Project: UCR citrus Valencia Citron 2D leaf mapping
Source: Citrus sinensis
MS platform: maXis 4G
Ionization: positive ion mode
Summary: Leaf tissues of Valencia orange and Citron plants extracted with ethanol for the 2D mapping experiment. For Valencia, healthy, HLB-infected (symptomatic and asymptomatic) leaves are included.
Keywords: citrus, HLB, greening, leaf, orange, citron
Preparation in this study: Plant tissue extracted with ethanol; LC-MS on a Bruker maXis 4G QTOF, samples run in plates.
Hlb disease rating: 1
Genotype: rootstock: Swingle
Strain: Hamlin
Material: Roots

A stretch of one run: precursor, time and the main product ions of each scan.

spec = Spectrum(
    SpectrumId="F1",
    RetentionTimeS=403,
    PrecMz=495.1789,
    ions={493.162: 100.0, 267.102: 39.9, 265.084: 33.5, 251.068: 24.0, 268.100: 10.4, 252.067: 9.0, 285.103: 6.2, 380.111: 5.6, 185.061: 5.4, 185.099: 4.4}
)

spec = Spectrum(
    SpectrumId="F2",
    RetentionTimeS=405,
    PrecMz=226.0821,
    ions={175.041: 100.0, 212.069: 63.7, 147.046: 59.4, 214.063: 59.4, 201.056: 42.6, 186.070: 36.6, 213.053: 34.7, 203.067: 32.3, 159.046: 30.7, 224.079: 30.7}
)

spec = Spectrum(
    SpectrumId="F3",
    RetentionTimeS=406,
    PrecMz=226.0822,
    ions={175.040: 100.0, 212.073: 54.7, 213.055: 27.5, 187.076: 26.5, 201.052: 24.8, 214.060: 23.8, 224.082: 22.8, 215.073: 21.1, 186.070: 20.1, 211.074: 14.8}
)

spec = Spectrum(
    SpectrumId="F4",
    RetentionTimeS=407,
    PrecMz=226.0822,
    ions={175.039: 100.0, 214.061: 57.3, 203.064: 52.3, 212.070: 52.3, 215.075: 39.8, 187.040: 36.9, 213.053: 32.3, 159.044: 23.7, 201.059: 21.1, 211.083: 20.8}
)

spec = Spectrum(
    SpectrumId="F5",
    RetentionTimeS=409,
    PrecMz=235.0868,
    ions={212.072: 100.0, 203.066: 77.2, 226.082: 26.7, 227.068: 12.9, 235.087: 10.4, 194.061: 8.8, 161.036: 8.3, 214.843: 7.9, 176.040: 7.5, 82.015: 6.9}
)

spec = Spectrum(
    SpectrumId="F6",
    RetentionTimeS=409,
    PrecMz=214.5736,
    ions={212.071: 100.0, 193.061: 72.9, 203.064: 43.9, 161.038: 31.1, 170.040: 27.3, 179.045: 22.4, 183.041: 19.5, 213.063: 18.6, 181.097: 18.0, 184.058: 18.0}
)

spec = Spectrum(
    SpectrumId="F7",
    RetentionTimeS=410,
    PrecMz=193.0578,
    ions={193.057: 100.0, 161.038: 86.3, 170.043: 67.0, 187.060: 24.3, 149.012: 21.2, 190.041: 18.8, 152.037: 14.9, 179.049: 12.9, 148.009: 12.2, 161.192: 11.4}
)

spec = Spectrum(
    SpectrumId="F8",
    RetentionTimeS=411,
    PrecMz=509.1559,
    ions={281.079: 100.0, 251.068: 38.9, 299.095: 16.3, 252.072: 12.0, 282.085: 11.8, 266.153: 7.5, 300.095: 7.2, 266.073: 7.1, 184.078: 5.9, 476.995: 5.9}
)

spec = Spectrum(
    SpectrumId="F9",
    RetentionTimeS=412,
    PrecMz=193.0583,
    ions={170.044: 100.0, 161.038: 50.4, 179.049: 14.9, 193.061: 12.8, 179.028: 11.9, 133.042: 10.6, 152.030: 10.6, 185.048: 9.4, 191.061: 9.1, 146.032: 8.8}
)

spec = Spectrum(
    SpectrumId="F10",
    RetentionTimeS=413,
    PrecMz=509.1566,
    ions={281.078: 100.0, 251.068: 34.9, 299.086: 25.6, 266.153: 10.2, 282.079: 10.1, 257.072: 9.7, 228.107: 9.6, 386.114: 9.1, 229.086: 8.6, 506.253: 8.5}
)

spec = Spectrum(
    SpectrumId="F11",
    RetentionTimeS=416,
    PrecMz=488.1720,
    ions={488.172: 100.0, 272.056: 72.2, 244.061: 33.3, 273.062: 10.8, 259.100: 9.6, 470.160: 8.6, 245.064: 3.8, 471.181: 3.1, 243.099: 2.8, 229.086: 2.6}
)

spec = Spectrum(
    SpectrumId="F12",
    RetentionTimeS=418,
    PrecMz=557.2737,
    ions={557.275: 100.0, 455.208: 39.2, 395.189: 28.4, 272.053: 25.6, 555.213: 22.3, 393.202: 18.7, 353.173: 15.8, 161.060: 14.4, 335.161: 14.0, 379.157: 13.2}
)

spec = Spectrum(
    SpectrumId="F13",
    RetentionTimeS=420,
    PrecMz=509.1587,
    ions={281.081: 100.0, 251.066: 35.9, 299.090: 33.5, 282.082: 18.7, 269.078: 15.7, 386.111: 12.3, 300.092: 10.8, 184.076: 10.7, 252.069: 9.0, 392.143: 8.2}
)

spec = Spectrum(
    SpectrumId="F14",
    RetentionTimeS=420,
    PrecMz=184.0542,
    ions={161.036: 100.0, 170.042: 64.5, 179.047: 61.9, 182.050: 31.6, 178.063: 26.3, 159.970: 21.1, 128.060: 20.6, 84.960: 18.9, 141.958: 18.0, 133.042: 16.7}
)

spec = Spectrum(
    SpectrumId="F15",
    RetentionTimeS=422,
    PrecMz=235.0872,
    ions={175.035: 100.0, 203.065: 75.4, 184.039: 71.3, 235.087: 71.0, 212.071: 25.4, 193.045: 24.5, 161.038: 20.1, 194.060: 18.1, 226.080: 18.0, 187.044: 12.4}
)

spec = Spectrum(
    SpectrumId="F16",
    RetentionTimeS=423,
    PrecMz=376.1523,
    ions={335.126: 100.0, 353.136: 31.6, 336.130: 18.1, 351.134: 6.6, 360.137: 6.2, 257.084: 6.1, 354.140: 4.6, 376.153: 3.0, 258.086: 2.6, 352.128: 2.6}
)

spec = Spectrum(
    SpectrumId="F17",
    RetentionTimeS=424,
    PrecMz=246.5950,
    ions={189.057: 100.0, 235.088: 30.6, 203.068: 29.2, 187.040: 23.7, 184.038: 17.6, 194.066: 15.3, 229.082: 13.6, 241.056: 13.6, 214.053: 12.7, 131.050: 12.4}
)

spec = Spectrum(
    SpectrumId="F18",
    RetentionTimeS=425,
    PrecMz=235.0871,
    ions={184.038: 100.0, 175.035: 95.4, 235.086: 68.1, 203.066: 54.6, 166.030: 19.7, 207.053: 18.3, 221.075: 16.7, 193.046: 16.0, 147.040: 14.8, 155.086: 14.1}
)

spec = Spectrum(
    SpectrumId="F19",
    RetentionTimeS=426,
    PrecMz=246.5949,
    ions={189.054: 100.0, 229.089: 42.1, 146.074: 30.4, 177.056: 28.7, 131.051: 20.2, 205.200: 19.4, 225.067: 19.4, 234.065: 18.2, 184.143: 17.4, 241.050: 17.0}
)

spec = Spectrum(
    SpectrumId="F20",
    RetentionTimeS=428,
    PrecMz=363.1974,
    ions={243.175: 100.0, 363.198: 87.5, 143.012: 85.8, 81.070: 24.9, 95.084: 24.9, 244.182: 21.3, 163.151: 20.0, 350.141: 17.3, 229.083: 16.4, 322.142: 15.6}
)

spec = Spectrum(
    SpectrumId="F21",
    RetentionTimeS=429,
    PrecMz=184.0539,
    ions={170.040: 100.0, 161.037: 36.5, 179.047: 19.2, 170.206: 16.3, 182.049: 15.0, 152.032: 12.7, 97.968: 9.4, 127.968: 9.4, 173.048: 9.1, 178.997: 9.1}
)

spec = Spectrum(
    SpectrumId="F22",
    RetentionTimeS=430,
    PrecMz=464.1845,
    ions={464.185: 100.0, 265.086: 61.0, 417.052: 7.9, 222.095: 6.4, 266.088: 6.2, 229.086: 5.4, 223.090: 5.3, 259.096: 5.1, 240.103: 4.6, 305.053: 4.3}
)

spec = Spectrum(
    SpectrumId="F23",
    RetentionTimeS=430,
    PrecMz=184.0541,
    ions={170.043: 100.0, 161.038: 70.4, 179.042: 21.3, 182.054: 17.4, 117.979: 15.2, 144.070: 11.6, 176.047: 11.3, 133.045: 10.7, 168.047: 10.4, 152.031: 9.8}
)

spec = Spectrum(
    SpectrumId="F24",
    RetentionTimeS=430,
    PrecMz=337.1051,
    ions={337.109: 100.0, 335.120: 10.7, 282.066: 7.5, 259.088: 7.0, 266.082: 5.8, 267.052: 5.5, 192.183: 5.3, 294.926: 5.0, 309.119: 5.0, 229.048: 4.9}
)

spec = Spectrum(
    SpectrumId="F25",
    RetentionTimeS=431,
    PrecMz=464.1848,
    ions={464.183: 100.0, 265.084: 95.2, 222.094: 31.0, 233.085: 10.6, 323.064: 9.4, 341.067: 9.2, 229.083: 7.3, 266.085: 7.3, 196.109: 7.0, 222.060: 6.8}
)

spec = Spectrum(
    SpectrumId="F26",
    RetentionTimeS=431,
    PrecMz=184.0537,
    ions={170.041: 100.0, 161.035: 39.8, 182.052: 19.5, 174.972: 16.3, 137.010: 13.8, 143.023: 13.8, 161.009: 13.8, 96.976: 13.4, 152.034: 13.4, 169.029: 12.6}
)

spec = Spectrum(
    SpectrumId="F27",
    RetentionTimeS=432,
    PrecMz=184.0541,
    ions={170.042: 100.0, 179.048: 82.8, 161.035: 67.7, 159.969: 41.9, 152.033: 32.8, 124.038: 31.8, 113.967: 29.3, 154.103: 24.7, 117.982: 18.2, 128.060: 18.2}
)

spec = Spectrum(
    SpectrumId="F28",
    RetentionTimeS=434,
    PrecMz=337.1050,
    ions={337.106: 100.0, 310.103: 73.9, 282.077: 62.7, 256.063: 54.4, 284.094: 40.7, 314.683: 40.2, 270.077: 33.5, 195.055: 30.6, 323.684: 27.6, 177.044: 22.7}
)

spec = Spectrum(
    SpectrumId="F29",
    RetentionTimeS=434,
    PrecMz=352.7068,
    ions={339.107: 100.0, 349.058: 57.2, 324.090: 53.9, 296.093: 45.6, 340.116: 41.7, 281.195: 36.1, 336.126: 32.8, 204.068: 31.7, 300.080: 30.0, 311.111: 29.4}
)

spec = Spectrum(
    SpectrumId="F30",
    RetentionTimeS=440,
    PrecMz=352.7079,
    ions={323.179: 100.0, 314.183: 97.3, 195.055: 43.8, 323.692: 42.2, 332.198: 42.2, 349.065: 32.4, 159.039: 29.2, 177.046: 26.5, 233.078: 25.4, 314.685: 23.2}
)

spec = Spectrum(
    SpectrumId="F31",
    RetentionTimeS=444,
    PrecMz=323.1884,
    ions={281.077: 100.0, 323.187: 53.8, 282.080: 32.4, 195.055: 31.3, 159.035: 30.5, 147.119: 29.4, 177.042: 21.0, 83.088: 19.1, 294.075: 18.3, 229.076: 17.2}
)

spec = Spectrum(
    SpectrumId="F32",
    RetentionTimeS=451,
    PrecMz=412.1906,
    ions={229.087: 100.0, 184.113: 49.7, 230.090: 12.3, 213.054: 9.9, 185.112: 8.5, 412.193: 7.7, 388.896: 5.5, 370.889: 4.9, 211.074: 4.4, 214.062: 3.9}
)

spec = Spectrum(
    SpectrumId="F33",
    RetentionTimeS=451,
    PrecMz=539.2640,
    ions={313.143: 100.0, 281.077: 87.5, 272.058: 82.6, 299.095: 58.3, 395.484: 51.4, 539.257: 50.2, 219.064: 33.6, 257.087: 32.4, 507.504: 28.7, 185.093: 26.7}
)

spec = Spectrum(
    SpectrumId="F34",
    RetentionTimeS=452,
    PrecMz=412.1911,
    ions={229.086: 100.0, 184.113: 41.2, 131.050: 17.3, 264.140: 13.2, 230.090: 12.5, 388.895: 8.9, 204.139: 7.3, 173.097: 4.7, 214.064: 4.5, 368.893: 4.4}
)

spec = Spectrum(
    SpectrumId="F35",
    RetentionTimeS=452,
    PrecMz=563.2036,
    ions={335.127: 100.0, 336.128: 22.9, 251.067: 10.1, 269.078: 7.1, 337.109: 6.5, 204.057: 3.5, 252.079: 3.1, 259.094: 2.9, 308.105: 2.8, 350.128: 2.7}
)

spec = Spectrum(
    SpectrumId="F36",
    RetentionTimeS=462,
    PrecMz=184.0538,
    ions={179.048: 100.0, 170.043: 90.4, 152.034: 38.3, 161.039: 34.7, 142.046: 31.1, 97.967: 30.5, 155.083: 25.1, 156.029: 23.4, 180.037: 21.0, 162.009: 18.0}
)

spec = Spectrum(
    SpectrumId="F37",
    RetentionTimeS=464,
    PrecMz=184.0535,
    ions={170.043: 100.0, 152.030: 27.3, 161.038: 24.2, 179.045: 18.5, 171.035: 17.6, 101.951: 17.2, 141.024: 15.4, 154.069: 14.1, 143.019: 13.2, 173.038: 13.2}
)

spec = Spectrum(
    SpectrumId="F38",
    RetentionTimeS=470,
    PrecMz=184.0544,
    ions={182.052: 100.0, 170.043: 93.1, 152.034: 49.1, 179.048: 45.7, 175.166: 39.6, 159.972: 37.1, 174.975: 35.4, 141.956: 33.6, 174.146: 32.8, 180.063: 31.0}
)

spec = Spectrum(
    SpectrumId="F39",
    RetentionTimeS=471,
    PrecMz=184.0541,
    ions={170.042: 100.0, 161.037: 62.2, 152.030: 41.7, 182.051: 41.7, 117.980: 38.6, 179.046: 37.8, 155.088: 29.1, 162.013: 26.8, 172.970: 26.8, 167.192: 26.0}
)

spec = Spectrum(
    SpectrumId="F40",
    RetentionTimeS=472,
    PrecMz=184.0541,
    ions={170.041: 100.0, 159.965: 26.3, 97.969: 24.2, 162.007: 19.2, 182.098: 18.7, 161.976: 16.7, 85.869: 16.2, 161.097: 15.1, 124.010: 14.6, 169.112: 14.6}
)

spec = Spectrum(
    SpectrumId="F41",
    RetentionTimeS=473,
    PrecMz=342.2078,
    ions={297.146: 100.0, 241.087: 56.5, 120.965: 35.5, 296.092: 30.0, 98.983: 26.0, 229.087: 25.5, 313.137: 23.0, 307.939: 22.0, 340.354: 22.0, 308.181: 19.5}
)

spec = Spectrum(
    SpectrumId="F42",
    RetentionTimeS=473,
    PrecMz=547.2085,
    ions={319.131: 100.0, 268.170: 27.2, 320.136: 20.8, 212.114: 12.8, 250.156: 10.2, 132.079: 6.3, 182.091: 5.8, 316.121: 5.2, 217.076: 4.8, 327.146: 4.8}
)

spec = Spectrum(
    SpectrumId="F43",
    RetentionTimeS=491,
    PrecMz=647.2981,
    ions={349.142: 100.0, 321.148: 32.1, 350.147: 19.7, 322.151: 12.0, 346.245: 11.6, 345.238: 7.2, 243.172: 5.8, 244.178: 2.6, 125.058: 2.4, 347.239: 2.3}
)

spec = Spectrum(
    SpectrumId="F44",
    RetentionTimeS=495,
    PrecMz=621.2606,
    ions={621.262: 100.0, 338.102: 65.7, 321.147: 58.6, 340.114: 44.4, 420.141: 23.4, 310.104: 19.5, 324.095: 14.7, 322.147: 13.6, 339.104: 10.3, 341.123: 9.9}
)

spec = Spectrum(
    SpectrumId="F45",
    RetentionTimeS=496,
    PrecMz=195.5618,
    ions={170.043: 100.0, 193.057: 76.6, 161.039: 45.3, 179.048: 30.1, 182.052: 24.2, 142.051: 15.4, 152.032: 14.0, 191.059: 11.4, 157.065: 10.7, 174.975: 8.8}
)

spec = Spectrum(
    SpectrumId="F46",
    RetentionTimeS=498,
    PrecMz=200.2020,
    ions={200.199: 100.0, 175.969: 29.2, 195.055: 25.3, 176.044: 23.7, 88.076: 15.8, 176.014: 14.2, 157.054: 12.6, 159.046: 12.6, 160.976: 12.3, 144.018: 11.9}
)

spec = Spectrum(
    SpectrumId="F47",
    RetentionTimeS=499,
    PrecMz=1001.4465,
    ions={349.142: 100.0, 675.294: 36.0, 367.152: 36.0, 350.146: 20.3, 676.299: 14.9, 345.241: 11.9, 368.156: 7.3, 390.167: 4.5, 346.243: 3.8, 351.148: 3.0}
)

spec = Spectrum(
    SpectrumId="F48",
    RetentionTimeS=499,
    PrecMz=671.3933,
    ions={349.143: 100.0, 345.241: 50.4, 327.159: 25.2, 367.152: 22.4, 243.171: 18.9, 271.099: 16.1, 350.148: 11.1, 346.241: 9.9, 328.166: 8.9, 272.101: 4.7}
)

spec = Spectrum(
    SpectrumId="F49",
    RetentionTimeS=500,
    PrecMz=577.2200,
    ions={349.144: 100.0, 251.067: 40.0, 367.152: 33.3, 252.073: 14.0, 350.146: 13.4, 368.159: 10.2, 269.076: 9.5, 395.333: 7.9, 575.424: 5.7, 469.182: 5.6}
)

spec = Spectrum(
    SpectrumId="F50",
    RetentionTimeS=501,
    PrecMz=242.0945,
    ions={210.073: 100.0, 218.069: 43.8, 182.041: 34.4, 242.095: 31.5, 195.056: 26.1, 173.039: 25.4, 219.079: 24.5, 153.041: 18.9, 233.098: 15.0, 176.045: 13.1}
)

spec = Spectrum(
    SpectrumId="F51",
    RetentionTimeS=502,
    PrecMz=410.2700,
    ions={410.271: 100.0, 180.066: 70.6, 164.072: 15.5, 121.027: 13.2, 181.067: 10.5, 248.130: 9.8, 147.115: 3.8, 120.089: 3.6, 220.174: 3.3, 165.070: 2.8}
)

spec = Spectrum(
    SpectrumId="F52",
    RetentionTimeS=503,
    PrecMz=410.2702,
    ions={410.268: 100.0, 180.066: 89.9, 405.123: 39.7, 329.200: 22.2, 164.069: 19.2, 181.069: 13.1, 391.167: 13.1, 195.052: 12.8, 339.890: 11.8, 163.152: 11.5}
)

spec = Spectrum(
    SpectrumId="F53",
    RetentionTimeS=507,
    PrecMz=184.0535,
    ions={170.043: 100.0, 161.041: 36.8, 179.049: 32.9, 159.976: 21.5, 182.050: 21.5, 181.014: 16.2, 134.026: 12.3, 170.210: 12.3, 155.977: 10.5, 162.009: 10.5}
)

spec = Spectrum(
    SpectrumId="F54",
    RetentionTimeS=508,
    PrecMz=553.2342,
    ions={553.237: 100.0, 286.073: 81.7, 258.078: 23.9, 250.162: 12.8, 535.225: 12.8, 288.084: 10.7, 287.078: 9.9, 215.061: 9.5, 338.102: 9.4, 536.222: 7.2}
)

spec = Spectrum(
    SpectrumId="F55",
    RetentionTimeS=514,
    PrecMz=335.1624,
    ions={335.158: 100.0, 177.047: 8.5, 254.146: 8.0, 294.908: 8.0, 165.036: 7.3, 294.692: 6.6, 326.871: 6.6, 223.096: 6.3, 308.118: 6.3, 195.049: 6.1}
)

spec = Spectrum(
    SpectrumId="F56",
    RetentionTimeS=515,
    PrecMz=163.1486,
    ions={163.146: 100.0, 107.083: 23.4, 81.069: 20.3, 133.979: 12.5, 120.094: 12.1, 121.100: 11.7, 145.972: 10.9, 122.976: 10.2, 108.087: 9.4, 116.971: 9.0}
)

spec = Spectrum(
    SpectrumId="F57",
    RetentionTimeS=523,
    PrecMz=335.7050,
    ions={145.102: 100.0, 310.385: 100.0, 305.690: 91.1, 195.063: 88.9, 178.829: 82.2, 272.093: 82.2, 323.100: 77.8, 201.055: 73.3, 312.902: 68.9, 284.108: 66.7}
)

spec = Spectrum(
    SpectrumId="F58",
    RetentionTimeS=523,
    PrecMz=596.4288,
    ions={596.428: 100.0, 266.156: 46.9, 196.113: 40.5, 313.144: 32.2, 537.397: 25.8, 284.165: 23.7, 181.087: 15.9, 493.329: 13.3, 224.110: 10.3, 573.317: 9.2}
)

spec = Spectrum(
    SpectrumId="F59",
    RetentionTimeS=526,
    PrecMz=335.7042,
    ions={148.123: 100.0, 190.060: 68.7, 305.178: 62.7, 314.703: 58.2, 320.749: 55.2, 192.038: 52.2, 302.682: 52.2, 316.710: 52.2, 309.095: 50.7, 193.018: 47.8}
)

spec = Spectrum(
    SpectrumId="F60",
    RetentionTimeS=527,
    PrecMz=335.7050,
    ions={306.183: 100.0, 314.182: 85.5, 306.119: 82.3, 255.144: 67.7, 294.173: 64.5, 308.929: 54.8, 304.667: 51.6, 323.175: 51.6, 149.096: 45.2, 172.124: 45.2}
)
